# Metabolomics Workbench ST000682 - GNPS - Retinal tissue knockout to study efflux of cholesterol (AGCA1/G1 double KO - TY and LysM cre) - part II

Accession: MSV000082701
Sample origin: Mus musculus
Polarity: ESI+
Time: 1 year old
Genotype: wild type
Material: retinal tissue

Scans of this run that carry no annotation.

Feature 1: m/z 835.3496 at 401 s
184.073   1.00
185.075   0.29
832.943   0.20
125.000   0.07
184.961   0.05
184.857   0.03
525.375   0.03
86.098   0.03

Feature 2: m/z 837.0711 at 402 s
184.074   1.00
185.076   0.24
186.078   0.09
652.539   0.06
125.000   0.03
651.532   0.03

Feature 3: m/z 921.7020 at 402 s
836.608   1.00
837.614   0.66
184.073   0.24
834.597   0.21
185.077   0.06

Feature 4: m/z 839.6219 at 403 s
748.587   1.00
839.620   0.31
184.073   0.22
654.554   0.06
385.274   0.05
748.512   0.04

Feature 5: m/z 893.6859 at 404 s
860.620   1.00
835.607   0.52
184.073   0.19
810.601   0.17
834.600   0.03

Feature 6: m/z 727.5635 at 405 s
577.520   1.00
718.572   0.25
184.073   0.19
586.529   0.11

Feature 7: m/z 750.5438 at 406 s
750.551   1.00
361.275   0.27
745.625   0.19
390.278   0.18
609.525   0.14
184.074   0.10
387.289   0.06
710.592   0.04
577.518   0.04
727.549   0.03
484.283   0.03
728.575   0.02
364.260   0.02
604.541   0.02
185.076   0.01
586.532   0.01
732.538   0.01
203.179   0.01
548.545   0.01
269.226   0.01
748.153   0.01
292.301   0.01

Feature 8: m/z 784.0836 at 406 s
627.537   1.00
768.560   0.79
750.545   0.50
184.074   0.08
361.275   0.07
609.526   0.06
579.541   0.04
390.281   0.04

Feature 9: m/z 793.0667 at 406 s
651.535   1.00
652.539   0.66
341.306   0.04

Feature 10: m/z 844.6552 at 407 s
786.603   1.00
810.604   0.94
184.074   0.71
844.653   0.24
703.569   0.08
524.374   0.03

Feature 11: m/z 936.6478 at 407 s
936.652   1.00
786.604   0.53
184.074   0.19
844.644   0.15
810.605   0.14
703.568   0.05
919.507   0.02

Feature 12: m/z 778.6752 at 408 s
720.583   1.00
184.073   0.89
637.552   0.34
719.574   0.19
579.528   0.13
636.542   0.09
185.078   0.09
388.293   0.07
387.292   0.06
390.280   0.04

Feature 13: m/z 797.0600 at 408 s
778.650   1.00
777.646   0.84
720.585   0.44
637.554   0.34
778.573   0.29
184.074   0.26
655.549   0.21
777.568   0.13
654.544   0.08
656.548   0.07
719.573   0.07
653.541   0.06
185.075   0.04
579.529   0.04
636.544   0.04

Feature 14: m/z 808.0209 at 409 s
778.650   1.00
777.646   0.98
796.567   0.65
655.551   0.65
720.584   0.60
778.583   0.44
637.553   0.42
797.570   0.37
654.544   0.30
656.552   0.25
653.544   0.24
184.074   0.24
777.564   0.13
652.539   0.12
719.578   0.10
797.620   0.08
627.540   0.04
608.570   0.03
749.513   0.03
579.523   0.03
185.079   0.03

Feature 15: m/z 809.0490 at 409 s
778.652   1.00
777.647   0.75
184.074   0.61
796.567   0.50
655.553   0.50
720.579   0.47
653.552   0.32
637.556   0.31
778.570   0.29
797.584   0.24
654.539   0.21
652.534   0.19
656.576   0.12
719.578   0.11
797.551   0.11
749.602   0.10
778.598   0.10
625.515   0.10
749.499   0.10
652.559   0.08
656.536   0.08
777.568   0.07
651.531   0.06
626.516   0.06
777.541   0.06
777.592   0.06
185.074   0.05
787.459   0.05
654.572   0.04
719.605   0.04
628.541   0.04
388.306   0.04
750.521   0.04
636.564   0.03
787.605   0.03

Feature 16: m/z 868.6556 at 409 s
810.601   1.00
868.656   0.26
184.073   0.13
808.580   0.05
809.590   0.03

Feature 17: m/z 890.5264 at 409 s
810.603   1.00
868.650   0.23
830.502   0.18
184.073   0.09
787.455   0.05

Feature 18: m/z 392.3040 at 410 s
149.024   1.00
150.027   0.50
167.034   0.15
168.037   0.08
71.088   0.05
280.167   0.05
57.074   0.04

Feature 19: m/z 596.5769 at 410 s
149.024   1.00
150.027   0.46
392.291   0.16
167.035   0.10
59.063   0.09
168.040   0.06
596.569   0.06
280.160   0.04

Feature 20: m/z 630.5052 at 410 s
149.024   1.00
150.027   0.54
285.244   0.27
167.033   0.22
596.579   0.20
596.548   0.18
392.278   0.17
392.303   0.14
613.483   0.11
311.244   0.10
168.037   0.09
392.293   0.09
529.478   0.08
595.463   0.08
285.268   0.07
385.268   0.06
520.511   0.04
209.081   0.04
293.233   0.04
280.161   0.04
191.068   0.03
596.493   0.03
145.102   0.03

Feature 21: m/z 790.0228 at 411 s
774.605   1.00
184.074   0.24

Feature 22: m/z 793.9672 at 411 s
652.538   1.00
653.544   0.29
651.536   0.10
774.604   0.06
790.541   0.03

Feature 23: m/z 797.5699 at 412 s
652.541   1.00
608.571   0.43
793.560   0.42
653.543   0.33
794.562   0.19
651.540   0.08
628.538   0.06
656.554   0.06
780.584   0.04
607.570   0.04

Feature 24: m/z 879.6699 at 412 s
608.569   1.00
797.591   0.92
652.538   0.52
792.555   0.26
793.561   0.24
651.537   0.24
653.544   0.16
628.543   0.15
656.554   0.14
607.569   0.11
794.564   0.10
654.547   0.07
184.074   0.05
780.588   0.05

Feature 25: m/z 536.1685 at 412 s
299.061   1.00
536.171   0.97
503.116   0.38
415.038   0.26
519.131   0.25
344.975   0.23
167.056   0.23
239.094   0.19
149.044   0.16
281.049   0.14
519.163   0.12
223.067   0.12
359.035   0.10
147.063   0.08
225.046   0.05
341.028   0.05
415.058   0.04
299.090   0.03
283.023   0.03

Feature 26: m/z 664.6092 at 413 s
299.063   1.00
536.169   0.93
664.609   0.78
415.041   0.25
167.054   0.23
503.118   0.21
283.174   0.15
344.983   0.15
519.126   0.14
359.030   0.13
503.098   0.11
133.086   0.09
344.966   0.09
239.099   0.08
283.033   0.06
223.068   0.05
149.044   0.05
647.522   0.04
536.468   0.03
519.159   0.03

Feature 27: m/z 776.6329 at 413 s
744.591   1.00
184.073   1.00
413.306   0.48
603.536   0.41
635.538   0.23
364.261   0.21
718.577   0.12
504.342   0.07
185.076   0.07
536.312   0.04
480.344   0.03

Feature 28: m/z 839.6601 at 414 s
818.585   1.00
677.552   0.91
776.588   0.27
760.585   0.23
184.073   0.16
654.554   0.04

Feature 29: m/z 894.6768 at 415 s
862.633   1.00
848.615   0.43
836.614   0.26
753.576   0.16
184.072   0.14

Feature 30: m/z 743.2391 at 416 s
738.547   1.00
627.532   0.57
361.275   0.35
378.278   0.19
546.524   0.12
597.527   0.10
341.310   0.04
262.253   0.03

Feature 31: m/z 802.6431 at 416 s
744.591   1.00
627.537   0.71
802.633   0.34
341.306   0.16
184.073   0.15
413.305   0.05

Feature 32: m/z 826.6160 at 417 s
744.593   1.00
802.611   0.43
826.609   0.30
627.534   0.22
184.073   0.12
768.556   0.11
413.307   0.04

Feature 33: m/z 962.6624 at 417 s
962.666   1.00
744.590   0.26
826.611   0.20
184.072   0.14
627.532   0.13
802.619   0.10
768.558   0.08
413.306   0.01

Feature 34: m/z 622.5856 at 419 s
586.518   1.00
622.591   0.75
546.527   0.29
59.064   0.21
262.255   0.09
301.143   0.07

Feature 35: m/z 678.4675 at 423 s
264.269   1.00
282.280   0.16
252.269   0.13
534.528   0.09
661.438   0.06
537.527   0.04

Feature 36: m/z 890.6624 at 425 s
862.636   1.00
890.656   0.23
184.074   0.15
834.600   0.10
385.275   0.07
762.608   0.03

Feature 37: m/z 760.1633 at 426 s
184.074   1.00
752.563   0.83
574.521   0.43
389.307   0.33
611.536   0.11
364.262   0.10
185.078   0.08
361.276   0.04

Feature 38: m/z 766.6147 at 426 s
760.612   1.00
766.615   0.92
184.074   0.37
752.555   0.15
185.076   0.07
759.639   0.06
186.079   0.06
574.519   0.04

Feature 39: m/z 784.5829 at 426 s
784.582   1.00
766.616   0.20
725.507   0.11
760.624   0.11
601.517   0.06
579.531   0.03
184.073   0.02
146.982   0.02
752.561   0.02
186.078   0.01
185.076   0.01
759.644   0.01

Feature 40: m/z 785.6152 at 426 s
725.510   1.00
601.515   0.71
726.515   0.60
766.609   0.54
579.535   0.33
602.520   0.31
184.073   0.25
146.982   0.18
580.534   0.17
760.584   0.13
760.628   0.09
760.661   0.05
783.086   0.05
782.087   0.05
